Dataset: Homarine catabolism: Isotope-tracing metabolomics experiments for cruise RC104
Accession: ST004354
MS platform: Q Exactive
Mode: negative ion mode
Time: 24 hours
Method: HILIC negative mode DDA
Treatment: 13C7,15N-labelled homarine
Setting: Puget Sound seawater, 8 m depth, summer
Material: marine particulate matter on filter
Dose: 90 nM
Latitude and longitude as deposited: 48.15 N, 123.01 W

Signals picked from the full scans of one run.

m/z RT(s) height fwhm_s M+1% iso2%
149.0670 651 3.9e4 33 - -
217.9296 651 2.1e4 20 - -
118.0497 651 2.0e4 16 - -
122.0842 651 1.9e4 32 - -
332.9156 651 1.8e4 18 - -
328.1681 651 1.4e4 12 - -
100.9697 652 4.1e4 51 - -
161.9017 652 2.8e4 30 - -
61.9979 652 2.6e4 22 - -
154.0264 652 2.5e4 29 - -
212.8742 652 2.4e4 20 - -
97.9727 652 1.7e4 66 - -
283.6314 652 1.4e4 10 - -
168.9156 654 4.9e4 40 - -
166.0806 654 4.4e4 17 - -
96.9533 654 3.2e4 13 - -
212.1321 654 2.1e4 19 - -
154.0863 654 1.6e4 45 - -
98.9136 654 1.3e4 13 - -
157.0095 655 2.8e4 8 - -
99.0186 655 2.3e4 10 - -
61.0033 655 1.5e4 23 - -
61.0169 656 7.5e4 23 - -
225.0242 656 3.0e4 12 - -
282.7705 656 1.5e4 14 - -
97.0191 656 1.3e4 38 - -
80.0103 656 1.1e4 29 - -
157.0608 658 4.2e4 12 - -
137.9438 658 2.3e4 36 - -
135.8829 658 2.3e4 46 - -
168.8836 658 1.7e4 34 - -
61.0257 658 1.7e4 92 - -
224.8114 659 7.3e4 18 - -
188.8789 659 5.8e4 28 - -
99.9688 659 5.7e4 75 - -
208.8422 659 4.0e4 12 - -
246.8061 659 1.2e4 18 - -
226.8084 660 5.4e4 19 - -
188.8470 660 3.3e4 24 - -
227.8093 660 2.5e4 14 - -
180.8587 660 1.4e4 13 - -
123.6449 660 1.1e4 59 - -
286.1060 662 5.8e4 13 - -
212.8611 662 3.4e4 21 - -
228.8057 662 2.7e4 20 - -
211.2786 662 2.5e4 9 - -
204.8480 662 2.5e4 23 - -
136.8606 662 2.3e4 23 - -
187.8826 662 1.9e4 33 - -
97.2155 662 1.8e4 12 - -
172.9101 662 1.4e4 17 - -
206.8452 663 5.1e4 15 25 -
214.8584 663 4.4e4 32 - -
222.8142 663 3.9e4 15 - -
199.0040 663 3.2e4 18 - -
236.1134 663 2.7e4 13 - -
190.8762 663 2.7e4 24 - -
186.8903 663 2.1e4 14 - -
225.8121 663 2.0e4 23 - -
216.8557 663 1.9e4 27 - -
284.7675 663 1.5e4 20 - -
95.9844 663 1.2e4 17 - -
186.8818 664 5.1e4 30 - -
166.8342 664 4.2e4 22 - -
166.8356 664 3.6e4 17 - -
96.9861 664 2.1e4 17 - -
170.9127 665 4.5e4 20 - -
96.9623 665 2.8e4 13 - -
168.8311 665 2.6e4 23 - -
170.8808 665 2.6e4 8 - -
76.9576 665 2.4e4 21 - -
171.9136 665 1.6e4 9 - -
222.8229 665 1.4e4 14 - -
115.9196 665 1.3e4 47 - -
110.9332 667 4.9e4 35 - -
74.9606 667 4.0e4 60 - -
312.1298 667 3.0e4 24 - -
113.0343 667 1.9e4 25 - -
101.0342 667 1.3e4 37 - -
160.9532 667 1.2e4 13 - -
174.8262 668 2.6e4 17 - -
228.9038 668 1.7e4 16 - -
169.9164 668 1.6e4 52 - -
246.8699 668 1.4e4 8 - -
107.0366 668 1.2e4 6 - -
228.8719 668 1.2e4 13 - -
145.0508 669 8.1e4 8 - -
163.0616 669 5.2e4 8 - -
134.0347 669 4.9e4 13 - -
175.0612 669 3.3e4 13 - -
186.9237 669 2.5e4 16 - -
96.0553 669 2.5e4 12 - -
184.8932 669 2.5e4 19 - -
93.0081 669 2.4e4 16 - -
121.0395 669 2.3e4 15 - -
226.9066 669 2.2e4 10 - -
90.0084 669 2.2e4 9 - -
66.0084 669 1.8e4 8 - -
173.0821 669 1.6e4 12 - -
146.0349 669 1.5e4 18 - -
171.8310 671 5.0e4 17 - -
158.8457 671 3.8e4 21 - -
161.8413 671 2.5e4 13 - -
176.8250 671 1.8e4 8 - -
96.9532 671 1.5e4 12 - -
153.8675 671 1.3e4 16 - -
150.9494 672 6.6e4 16 - -
130.0398 672 5.7e4 8 - -
171.0667 672 3.8e4 9 - -
159.0666 672 3.3e4 8 - -
211.2792 672 2.7e4 9 - -
119.9457 672 2.6e4 11 - -
151.9502 672 2.1e4 9 - -
168.9243 672 1.8e4 14 - -
224.9179 672 1.5e4 9 - -
116.0241 672 1.3e4 21 - -
216.0883 672 1.3e4 9 - -
201.8014 673 4.1e4 9 - -
115.0388 673 4.1e4 21 - -
172.8311 673 3.3e4 22 - -
212.0173 673 3.1e4 17 - -
166.9270 673 2.9e4 12 - -
123.0551 673 2.9e4 17 - -
152.9466 673 2.6e4 14 - -
190.9421 673 2.6e4 7 - -
208.9405 673 1.8e4 8 - -
105.0180 673 1.6e4 8 - -
210.9378 673 1.4e4 7 - -
61.0361 675 3.9e4 50 - -
243.0982 676 3.4e4 16 - -
94.9628 676 2.8e4 20 - -
248.9729 676 1.7e4 62 - -
79.9560 676 1.7e4 13 - -
212.0254 676 1.4e4 15 - -
91.0207 677 5.5e4 55 - -
125.8979 677 1.9e4 17 - -
117.0908 677 1.5e4 10 - -
117.0193 679 1.5e4 27 - -
122.9664 679 1.2e4 20 - -
101.0231 680 4.4e4 27 - -
116.9273 680 3.2e4 46 - -
125.8990 680 2.9e4 23 - -
131.0351 681 5.6e4 9 - -
211.2784 681 4.8e4 10 - -
118.0398 681 4.2e4 9 - -
157.0510 681 4.1e4 25 - -
212.0176 681 3.5e4 12 - -
144.0556 681 2.3e4 14 - -
163.9864 681 2.3e4 12 - -
162.0663 681 2.1e4 25 - -
228.0638 681 1.8e4 16 - -
156.9384 681 1.7e4 48 - -
108.0554 681 1.7e4 25 - -
148.0505 682 4.9e4 13 - -
172.0619 682 1.9e4 9 - -
145.0131 682 1.6e4 17 - -
116.0191 682 1.3e4 20 - -
65.0132 684 5.7e4 6 - -
256.0952 684 3.2e4 11 - -
197.0213 684 3.1e4 14 - -
135.9597 684 2.0e4 12 - -
138.0298 684 1.6e4 10 - -
143.0338 684 1.6e4 25 - -
134.0712 684 1.3e4 26 - -
202.0727 684 1.3e4 9 - -
107.0367 684 1.2e4 9 - -
161.0822 684 1.2e4 21 - -
174.9531 685 2.4e4 12 - -
100.9448 685 1.7e4 28 - -
237.0015 685 1.4e4 12 - -
61.1149 686 8.6e4 14 - -
85.0282 686 5.0e4 44 - -
211.9119 686 4.6e4 10 - -
94.9304 686 2.2e4 11 - -
173.9767 686 2.2e4 34 - -
61.0255 686 1.8e4 8 - -
242.0512 686 1.7e4 17 - -
94.7405 686 1.3e4 8 - -
212.2361 688 3.4e4 11 - -
94.9854 688 3.2e4 22 - -
152.9700 688 3.0e4 13 - -
113.0231 688 2.8e4 22 - -
155.9459 688 2.4e4 13 - -
66.0084 688 2.3e4 17 - -
194.9050 688 1.9e4 19 - -
157.0608 688 1.7e4 20 - -
216.0754 688 1.2e4 11 - -
173.9565 689 9.0e4 13 18 -
150.9370 689 4.9e4 18 - -
313.9307 689 4.6e4 13 - -
174.9539 689 4.6e4 10 - -
136.9569 689 3.0e4 21 - -
61.0364 689 2.7e4 12 - -
284.2674 689 2.1e4 85 - -
61.0140 689 2.1e4 64 - -
286.9117 689 2.1e4 9 - -
287.1246 689 2.0e4 13 - -
138.0312 689 1.7e4 8 - -
194.9382 689 1.6e4 9 - -
206.1622 689 1.4e4 17 - -
160.9532 689 1.3e4 79 - -
237.9499 689 1.3e4 14 - -
217.0293 689 1.2e4 9 - -
141.0003 690 7.6e4 38 - -
232.9241 690 5.7e4 10 - -
166.0217 690 2.5e4 29 - -
212.0254 690 1.8e4 102 - -
95.2188 690 1.8e4 22 - -
61.0017 690 1.7e4 77 - -
280.1035 690 1.2e4 12 - -
123.6273 690 1.2e4 23 - -
210.9311 691 5.3e4 12 - -
71.0125 691 4.8e4 42 - -
82.9528 691 3.5e4 19 - -
212.0181 691 3.2e4 16 - -
236.9527 691 2.9e4 16 - -
173.0445 691 2.6e4 34 - -
142.9161 691 1.9e4 43 - -
239.1396 691 1.8e4 46 - -
209.9334 691 1.6e4 6 - -
129.0545 691 1.5e4 44 - -
191.0552 691 1.3e4 35 - -
331.1143 693 6.3e4 17 - -
80.0104 693 3.5e4 27 - -
78.9655 693 2.9e4 14 - -
84.9499 693 1.4e4 28 - -
77.9683 694 3.3e4 24 - -
135.9602 694 2.9e4 13 - -
212.9373 694 2.9e4 17 - -
114.9004 694 2.5e4 10 - -
133.0314 694 2.5e4 44 - -
97.9718 694 2.0e4 22 - -
158.9553 694 1.3e4 17 - -
195.0502 694 1.3e4 27 - -
321.0488 694 1.2e4 8 - -
192.9716 695 4.6e4 50 - -
155.9993 695 3.1e4 57 - -
267.0719 695 3.0e4 21 - -
238.9481 695 2.6e4 28 - -
192.9503 695 1.6e4 16 - -
149.0670 695 1.4e4 8 - -
200.9529 695 1.1e4 26 - -
90.9322 697 2.7e4 116 - -
134.0712 697 2.6e4 9 - -
116.0057 697 2.1e4 36 - -
189.0773 697 1.3e4 17 - -
208.9492 698 2.0e4 50 - -
98.9477 699 4.7e4 36 - -
257.9470 699 1.7e4 27 - -
140.9181 701 2.1e4 24 - -
146.0641 701 1.3e4 7 - -
136.0505 702 6.9e4 9 - -
68.0129 702 4.8e4 27 - -
95.0237 702 4.6e4 5 - -
122.0347 702 3.8e4 26 - -
107.0238 702 3.7e4 21 - -
177.0773 702 2.4e4 13 - -
94.0286 702 1.7e4 8 - -
123.0187 702 1.2e4 9 - -
127.0501 703 2.0e4 29 - -
199.1695 703 1.5e4 20 - -
122.0316 703 1.4e4 20 - -
280.9052 703 1.2e4 46 - -
133.0395 703 1.2e4 14 - -
102.9874 703 1.1e4 26 - -
193.9723 704 2.2e4 31 - -
135.9602 704 1.5e4 20 - -
203.9282 706 1.1e4 20 - -
132.8666 707 6.6e4 58 - -
211.9115 707 4.2e4 9 - -
212.2359 707 3.6e4 6 - -
207.9524 707 2.3e4 23 - -
129.0545 708 1.6e4 47 - -
116.0190 708 1.4e4 25 - -
116.9583 711 1.7e4 37 - -
258.9438 711 1.4e4 45 - -
241.9227 711 1.4e4 17 - -
65.9972 712 1.3e4 11 - -
92.9660 712 1.1e4 48 - -
61.0008 713 9.0e4 9 - -
191.9748 713 4.1e4 52 - -
180.9571 713 4.1e4 28 - -
131.0450 713 3.7e4 23 - -
230.9668 713 1.5e4 19 - -
154.0863 713 1.2e4 15 - -
198.9553 714 3.5e4 36 - -
272.9240 714 2.7e4 19 - -
129.0909 714 2.2e4 50 - -
322.9179 714 1.3e4 19 - -
254.9124 714 1.3e4 18 - -
157.9968 714 1.2e4 14 - -
172.0619 714 1.1e4 7 - -
256.9463 716 3.4e4 26 - -
222.9294 716 2.1e4 33 - -
212.1224 716 1.8e4 92 - -
136.8619 716 1.8e4 12 - -
298.9029 716 1.2e4 9 - -
100.0026 716 1.1e4 24 - -
87.0187 717 1.3e4 29 - -
341.1084 718 4.8e4 20 - -
346.0554 718 2.1e4 34 - -
105.9346 718 1.4e4 8 - -
134.0479 721 2.7e4 6 - -
217.0516 721 1.2e4 5 - -
143.0339 722 1.4e4 37 - -
127.8960 722 1.3e4 9 - -
141.0002 724 7.9e4 37 - -
172.9569 724 5.8e4 24 - -
254.0282 724 2.0e4 16 - -
215.0449 724 1.9e4 15 - -
61.0047 724 1.5e4 17 - -
61.0166 725 8.9e4 6 - -
106.0681 725 3.7e4 20 - -
104.0340 725 3.4e4 19 - -
61.0256 725 2.0e4 49 - -
90.0084 725 2.0e4 23 - -
132.9930 725 1.7e4 38 - -
202.0027 726 5.3e4 24 - -
244.0158 726 4.0e4 24 - -
103.0517 726 2.8e4 21 - -
191.0418 726 2.8e4 21 - -
174.0407 726 2.4e4 12 - -
187.0220 726 2.2e4 23 - -
136.8618 726 2.0e4 6 - -
221.1539 726 1.6e4 37 - -
94.9733 726 1.5e4 45 - -
188.0554 726 1.5e4 19 - -
61.9919 726 1.3e4 32 - -
302.0065 726 1.2e4 7 - -
168.0268 727 7.7e4 21 - -
107.0652 727 6.2e4 21 - -
192.0387 727 5.5e4 20 - -
149.0485 727 4.4e4 24 - -
181.0133 727 3.4e4 31 - -
129.0311 727 2.7e4 8 - -
105.0648 727 1.9e4 23 - -
105.9881 727 1.7e4 38 - -
118.0034 727 1.4e4 96 - -
246.0134 727 1.2e4 16 - -
189.0351 727 1.2e4 11 - -
150.0582 728 7.2e4 23 - -
94.9629 728 4.0e4 46 - -
80.0104 728 3.6e4 133 - -
212.1310 728 3.5e4 69 - -
272.0539 728 2.6e4 7 - -
106.0618 728 2.2e4 15 - -
61.0364 728 1.8e4 22 - -
94.9852 728 1.3e4 20 - -
61.9902 728 1.3e4 26 - -
130.0498 728 1.2e4 43 - -
82.0479 728 1.2e4 10 - -
145.0509 729 7.3e4 13 - -
212.8743 729 5.8e4 57 - -
133.0508 729 5.7e4 29 - -
211.2787 729 5.6e4 10 - -
226.0177 729 3.7e4 24 - -
187.0283 729 2.1e4 13 - -
250.0299 729 1.5e4 11 - -
187.0616 729 1.3e4 13 - -
74.0234 731 4.7e4 42 - -
503.1614 731 3.6e4 34 - -
208.0164 731 1.9e4 23 - -
154.0863 731 1.6e4 32 - -
191.0353 731 1.3e4 15 - -
212.0171 732 3.4e4 22 - -
259.9936 732 2.3e4 20 - -
284.0085 732 1.6e4 23 - -
136.8618 733 1.7e4 6 - -
193.0397 733 1.7e4 8 - -
61.9839 733 1.5e4 25 - -
166.0533 736 7.3e4 126 - -
61.0168 737 9.0e4 6 - -
134.0479 737 6.2e4 11 - -
61.0361 737 3.3e4 56 - -
136.8619 737 2.1e4 22 - -
100.0027 737 1.5e4 44 - -
239.1395 737 1.4e4 9 - -
212.0937 738 8.3e4 8 - -
131.0337 738 3.2e4 25 - -
188.0225 738 2.8e4 19 - -
187.0258 738 2.2e4 21 - -
139.9744 738 1.6e4 28 - -
160.0604 740 3.1e4 19 - -
319.0502 741 2.4e4 17 - -
228.0694 741 2.0e4 141 - -
248.9728 741 1.8e4 50 - -
339.0236 741 1.8e4 18 - -
159.0288 741 1.7e4 16 - -
173.0456 741 1.3e4 27 - -
110.0234 741 1.2e4 49 - -
161.0445 742 2.5e4 46 - -
200.9530 742 1.2e4 16 - -
217.0824 742 1.2e4 7 - -
68.0128 745 7.0e4 5 - -
198.0779 745 2.1e4 34 - -
174.0874 745 1.8e4 14 - -
123.0187 745 1.6e4 21 - -
113.0344 745 1.5e4 37 - -
138.0297 745 1.4e4 16 - -
504.1649 745 1.1e4 16 - -
